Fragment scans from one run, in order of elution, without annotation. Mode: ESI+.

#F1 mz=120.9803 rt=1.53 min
84.9625 999
120.9802 707
102.9708 538
93.0680 183
97.0316 180
88.0215 130

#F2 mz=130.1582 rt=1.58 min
130.1585 999
102.0946 146

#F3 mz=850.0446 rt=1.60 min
808.0009 999
850.0362 478
319.9378 339
847.9608 298
480.7742 275
808.9921 255
350.9716 228
577.7447 207
320.9201 180
669.2217 178
591.8644 171
676.0020 168
656.0109 166
431.9546 164
344.9398 162
359.9506 162
391.9682 152
696.0197 152
498.8349 148
225.0075 143
297.9406 141
505.7731 137
563.9294 134
612.0992 130
689.5596 130
543.9737 123
807.8571 123
847.8825 118

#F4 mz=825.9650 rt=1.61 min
825.9706 999
330.0168 114
247.8910 105
337.9071 97
598.5814 92
230.9228 90
699.0219 89
532.7020 86
639.4360 81
584.9235 78
693.9554 78
326.1253 67
469.9256 65
252.0238 64
449.9121 62
451.9127 62
644.7138 59
237.0635 55
227.9142 52
581.9220 47
355.9161 24
628.9315 24
713.3849 20

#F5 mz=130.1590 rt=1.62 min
130.1583 999
113.9604 51

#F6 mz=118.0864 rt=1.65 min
118.0886 999
118.2774 21

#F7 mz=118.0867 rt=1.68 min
118.0841 999
75.0628 142
102.0134 108
93.8904 36

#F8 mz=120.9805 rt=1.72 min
102.9704 999
84.9594 599
120.9814 391
103.9731 140
109.1077 36

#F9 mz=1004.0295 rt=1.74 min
943.9789 999
944.9953 283
884.1289 173
789.9952 171
544.5315 137
945.0488 127
921.9941 123
902.0062 112
638.9256 102
760.8198 96
945.1775 90
944.8958 87
923.0087 85
945.2911 73
574.7088 64
802.6746 56
908.3427 39

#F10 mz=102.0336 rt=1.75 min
99.5303 999
79.0154 480
84.9585 418
81.5193 387

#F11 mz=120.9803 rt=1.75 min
84.9585 999
102.9699 622
120.9814 236

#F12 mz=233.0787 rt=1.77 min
233.0800 999
197.0532 199
174.0065 176
144.9598 163
210.1472 163
97.9955 142
227.9510 133
213.9205 131
204.9401 130
152.9571 126
140.0688 119
207.0539 99
127.1110 46

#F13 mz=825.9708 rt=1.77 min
825.9692 999
469.9213 277
693.9515 184
247.8862 142
337.9067 128
472.9065 118
375.9177 110
374.9049 103
357.9205 91
248.9092 90
803.4097 86
581.9231 85
386.9532 82
531.8766 81
695.9283 81
665.2199 77
275.8969 72
648.7513 67
696.9404 67
823.0170 65
408.8896 63
333.9143 60
636.7372 44
456.7419 42
790.6831 40
453.5153 36
261.9026 29
708.6790 24

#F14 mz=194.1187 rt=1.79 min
176.9808 999
140.9601 713
174.9739 616
176.9995 585
91.0523 427
175.9711 352
128.9883 321
176.0028 312
177.9717 312
138.9542 308
141.1718 282
178.1817 101

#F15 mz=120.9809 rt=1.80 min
84.9607 999
102.9698 468
120.9807 421

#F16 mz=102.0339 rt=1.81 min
88.0216 999
84.9594 878
79.0183 375
80.0533 45

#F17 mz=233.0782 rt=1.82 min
233.0797 999
184.0682 143
213.9254 118
214.1195 113
113.1186 110
221.9217 104
223.1129 94
193.1207 52

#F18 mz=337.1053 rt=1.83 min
337.1043 999
320.9301 201
133.0843 163
257.2494 150
309.2362 149
319.2794 111
249.1032 100
335.2479 98
258.2657 93
256.8812 86
308.9087 84
328.1322 77
295.9179 71
329.4098 34

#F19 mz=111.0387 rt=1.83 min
90.5250 999
98.5116 957
96.0085 714
99.5322 456
108.5351 383
81.5231 342
97.7168 194
98.5943 80

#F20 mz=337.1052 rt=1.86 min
337.1040 999
335.1667 574
167.1035 211
151.0976 156
212.2010 147
335.2720 145
279.1178 130
332.6976 94
292.9407 41

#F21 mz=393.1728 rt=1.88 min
393.1760 999
378.8414 159
232.9688 144
151.0419 130
327.2195 130
172.1149 124
362.1396 107
149.0200 106
304.0970 105
378.3220 99
366.0621 97
223.9867 94
176.0713 92
319.8416 88
164.9892 87
259.0080 87
374.1504 72
331.2111 69
365.4279 66
368.9993 66
356.8969 64
333.1442 63
327.1677 60
180.1145 46
253.8766 45
284.8717 42
253.8139 41
361.1400 33

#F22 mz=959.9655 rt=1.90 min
959.9762 999
957.9977 307
957.9489 181
281.0851 163
262.9905 103
431.9406 100
367.1497 97
679.2589 92
699.6990 88
545.9659 87
685.1106 85
851.0287 84
442.4819 79
442.8645 73
566.9385 73
403.8078 71
581.9638 67
513.9182 65
790.9777 65
483.1758 60
339.0834 59
825.9720 59
828.6456 52
688.3894 51
337.8788 47
221.2216 32
946.8159 17

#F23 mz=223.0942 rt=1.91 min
223.0972 999
177.0536 180
206.9816 126
149.9889 99
159.9725 60
220.9653 28

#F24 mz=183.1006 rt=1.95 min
183.0970 999
177.9782 863
159.9712 666
165.0905 524
99.0433 312
155.1098 300
162.0023 298
109.0793 289
118.9420 256
97.0661 242
150.0508 233
120.9777 139

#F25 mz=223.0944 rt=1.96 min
223.0924 999
183.1483 159
129.1029 138
205.0809 134
207.0973 134
177.9758 132
172.1240 107
204.0919 85
219.0179 84
149.0614 80
204.9236 79
205.0392 78
204.9771 73
160.9872 60
196.9574 60
197.0797 53

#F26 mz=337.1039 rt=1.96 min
337.1054 999
335.1690 528
246.8885 276
106.0556 220
235.1004 161
310.8955 157
328.9317 153
245.1343 138
312.9247 134
233.0769 130
277.0897 128
233.0420 121
276.1660 107
279.2312 69
196.2085 48

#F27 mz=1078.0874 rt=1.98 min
157.0835 999
944.0350 118
157.0470 115
404.4670 92
618.5583 84
158.0687 82
543.0134 74
769.6407 69
153.0645 63
544.8500 61
853.6100 59
769.9722 57
584.8925 50
428.0990 49
858.4803 49
498.4696 48
790.4025 44
866.7502 44
158.1169 42
301.0308 42
973.1660 42
1069.7130 41
415.3876 40
758.7677 36
431.1379 32

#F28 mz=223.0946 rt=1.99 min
223.0936 999
205.0854 116
209.9503 109
201.1283 83
122.9850 81
159.0863 77
187.0871 73
159.9681 61
204.1069 32

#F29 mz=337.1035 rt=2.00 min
335.1668 999
231.0692 122
315.1782 116
173.1295 108
171.0965 101
247.0682 100
319.2869 93
307.1380 90
136.0806 85
335.3051 82
308.1396 73
334.0475 71
269.0257 68
189.0723 66
269.1349 61
331.9719 50
264.3191 43

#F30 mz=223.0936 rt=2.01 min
223.0940 999
197.1374 75
127.0738 67
188.9559 67
173.1203 65
205.0794 56
206.1037 54
183.0302 47

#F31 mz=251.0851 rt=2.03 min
234.9508 999
151.0250 211
192.0375 204
198.9294 190
241.0675 157
198.0942 148
232.0138 120
246.9632 110
214.9139 102
174.9822 79
192.1771 60
216.9310 32

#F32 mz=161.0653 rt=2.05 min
161.0653 999
139.0511 522
113.0431 191
144.0011 155
126.0421 120
124.9787 106
125.9834 88
125.9596 80
121.9845 39
84.9585 37

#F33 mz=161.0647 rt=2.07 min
161.0643 999
143.9977 390
139.0529 345
84.9600 330
128.0388 112
125.9887 94
148.0563 94
145.0147 75
130.0443 74
137.0070 66
144.1023 63
141.0891 30
138.9882 18

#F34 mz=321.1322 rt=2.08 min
321.1300 999
267.1237 194
241.1523 192
251.1014 190
279.1170 175
213.0869 165
195.1251 161
302.1190 156
319.1322 150
291.9734 142
235.0618 125
191.0423 113

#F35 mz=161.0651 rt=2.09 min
161.0662 999
139.0530 215
148.0566 196
143.9972 116
145.0239 42
100.0355 42
125.9846 42
137.0119 42
102.9701 37
126.0445 36
131.9743 34
95.0231 34
102.0575 27
127.0803 27

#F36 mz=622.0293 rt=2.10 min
622.0269 999
161.0637 120
309.9502 58
333.9526 53
290.9209 52
393.9806 51
485.8142 50
206.9692 47
287.9499 47
479.8383 47
289.9544 44
270.9492 43
229.9326 42
310.0194 41
268.9384 41
219.0547 40
619.5587 39
269.9322 37
557.5226 36
248.9779 36
229.9136 36
288.9199 35
455.9918 34
407.0983 34
586.2734 32
289.9973 32
265.0597 31
478.8043 30

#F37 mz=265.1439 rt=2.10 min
137.0985 999
212.9216 951
196.0930 942
236.1459 837
131.0862 818
117.0904 809
247.1405 799
245.1137 771
249.0356 714
239.9348 704
146.0836 695
166.0776 638
119.0834 619
204.1064 533
91.0568 495
217.1243 304
205.9275 228
219.1505 200

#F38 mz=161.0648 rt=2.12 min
161.0652 999
139.0512 288
148.0538 122
126.0448 107
143.9958 54
84.9610 51
135.0503 46
117.0380 42
151.9899 40
147.0463 39
102.9730 37
97.9698 37
112.9922 29
102.0926 28
107.0864 27
103.9659 18
130.0471 15
145.8273 14

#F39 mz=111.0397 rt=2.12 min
97.0331 999
90.9941 718
88.0266 182
99.9861 145

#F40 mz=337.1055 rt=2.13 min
337.1045 999
279.1241 167
185.0745 134
279.0228 124
214.1593 121
282.2665 116
163.0808 114
294.9019 113
223.0851 107
335.1371 105
163.0605 103
275.2621 102
310.9191 88
300.9980 87
307.1325 78
151.0982 72
302.8970 69
259.1429 60
267.1059 56
239.2373 50
293.0575 37
195.1667 33
284.8763 18

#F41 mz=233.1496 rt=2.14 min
233.1487 999
103.0633 54
211.0623 44
185.0815 42
168.9711 41
204.0138 40
171.0570 35
99.0625 35
154.1197 34
220.0588 33
98.9715 30
127.1099 25
223.0856 11
212.2285 9

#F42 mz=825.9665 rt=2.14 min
825.9625 999
693.9499 238
253.0375 185
275.8991 170
232.9208 157
358.8926 145
389.0970 138
608.1182 125
420.1506 117
417.9085 114
306.1377 112
526.5900 107
599.9399 106
495.2911 103
602.3972 103
665.7205 103
322.9232 96
337.8175 96
269.0538 95
263.9044 94
403.0310 92
318.9716 91
703.7152 91
488.4541 90
245.9052 88
421.1353 88
730.5329 83
643.5969 81

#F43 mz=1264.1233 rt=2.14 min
943.9871 999
343.1174 538
945.0040 221
344.1161 123
945.9930 78
1040.7977 78
344.0851 63
944.1603 55
511.8039 53
517.1031 52
913.2520 51
841.6125 50
1182.2931 50
570.9752 45
944.9406 45
361.1261 44
355.1165 43
946.3110 38
441.1715 32
949.6131 31

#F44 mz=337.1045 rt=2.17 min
337.1042 999
272.8849 238
179.0728 236
152.0681 225
83.0868 210
303.2306 209
273.0523 163
209.9762 150
314.9291 148
221.9484 146
329.8893 133
320.1229 124
159.1138 122
221.0520 109
137.0570 107
319.1358 98
313.0549 96
300.8861 85
211.0554 70
302.1724 61
235.9747 50

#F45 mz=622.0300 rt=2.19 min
622.0307 999
540.0062 124
477.9966 85
245.9364 82
274.9289 82
204.9704 77
227.9228 77
208.9645 75
394.0211 63
549.2272 59
244.9334 58
247.9241 58
155.0449 55
499.0725 55
442.6697 54
611.7703 52
349.9775 51
276.9337 47
352.9455 47
391.1071 46
186.9630 44
413.1834 44
289.9418 41
410.8427 40
362.0645 39
343.1208 39
465.0956 39
559.4276 38

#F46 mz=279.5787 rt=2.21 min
185.0813 999
268.0694 542
277.0751 526
259.0689 510
268.2286 266
278.0753 255
232.0552 250
153.0565 221
244.0566 216
253.0704 192
207.0191 184
154.0177 178
140.9861 172
195.0824 172
84.9599 167
178.9899 167
183.0613 167
223.1690 165
239.0910 164
260.0735 157
154.0590 155
179.0214 154
184.0716 148
223.0487 148
182.0424 144
207.1202 141
243.0203 136
237.0356 131

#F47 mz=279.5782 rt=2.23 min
268.0730 999
259.0629 584
185.0799 581
232.0632 385
277.0783 282
195.0686 276
260.0674 235
223.0501 197
249.1408 186
179.0199 160
183.0605 153
187.0714 144
247.0094 144
183.0993 141
245.2223 138
134.9991 136
251.0819 135
245.0324 130
178.0651 127
213.0078 124
153.0578 122
208.0737 117
201.0081 116
237.0195 116
245.8940 116
201.8885 110
204.0839 110
260.8966 105

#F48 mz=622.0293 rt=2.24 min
622.0312 999
540.0112 147
517.1244 79
478.0037 62
558.0077 59
347.1433 55
577.0111 54
289.9011 53
415.9848 51
332.9474 50
333.9524 49
563.1485 49
525.2162 44
207.9875 40
498.6576 39
250.9377 38
439.1382 38
306.9383 37
359.0645 37
459.8768 36
309.9404 35
554.7626 35
252.1447 35
573.2405 35
566.7863 34
228.9102 33
351.9576 33
466.8710 33

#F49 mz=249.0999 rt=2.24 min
249.0989 999
233.0861 374
113.0603 154
145.0158 134
163.0291 131
185.0845 111
225.0707 108
168.0765 107
155.0480 92
98.9767 87
160.0532 86
158.9287 85
231.0548 81
187.0321 80
186.0098 65
224.0324 65
235.0594 65
230.9887 62
154.9950 54
116.0285 53
207.0551 53

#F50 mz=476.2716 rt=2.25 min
215.0946 999
427.2187 889
209.0795 886
281.1018 861
227.0900 830
303.1450 687
185.0813 656
194.0600 647
299.1116 614
249.1000 566
171.0637 430
428.2246 355
133.0876 321
271.0852 315
195.1184 312
273.1437 301
268.0768 298
317.1214 298
221.0817 281
251.1082 276
439.9106 273
392.9827 250
418.1299 245
347.1666 236
97.0392 225
459.2510 225
167.0697 220
129.0640 217

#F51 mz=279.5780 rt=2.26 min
259.0788 999
268.0703 595
277.0772 553
185.0807 414
211.0539 410
232.0587 334
170.0632 241
223.0616 231
237.0223 227
207.0350 223
153.0583 219
257.1857 219
177.0105 215
238.0164 213
249.1036 201
271.0442 199
183.0651 195
214.2316 187
219.0612 185
268.0296 183
230.9263 181
187.0872 179
189.0061 175
135.0373 171
262.9457 163
261.0300 161
269.0896 153
262.0474 149

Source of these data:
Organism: Homo sapiens
Mass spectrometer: maXis
Sample: material: facial skin swab; method: C18 reverse phase, ESI positive, maXis; clinical group: healthy; extract: ethanol-water 1:1
Data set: Shiseido skin samples
MassIVE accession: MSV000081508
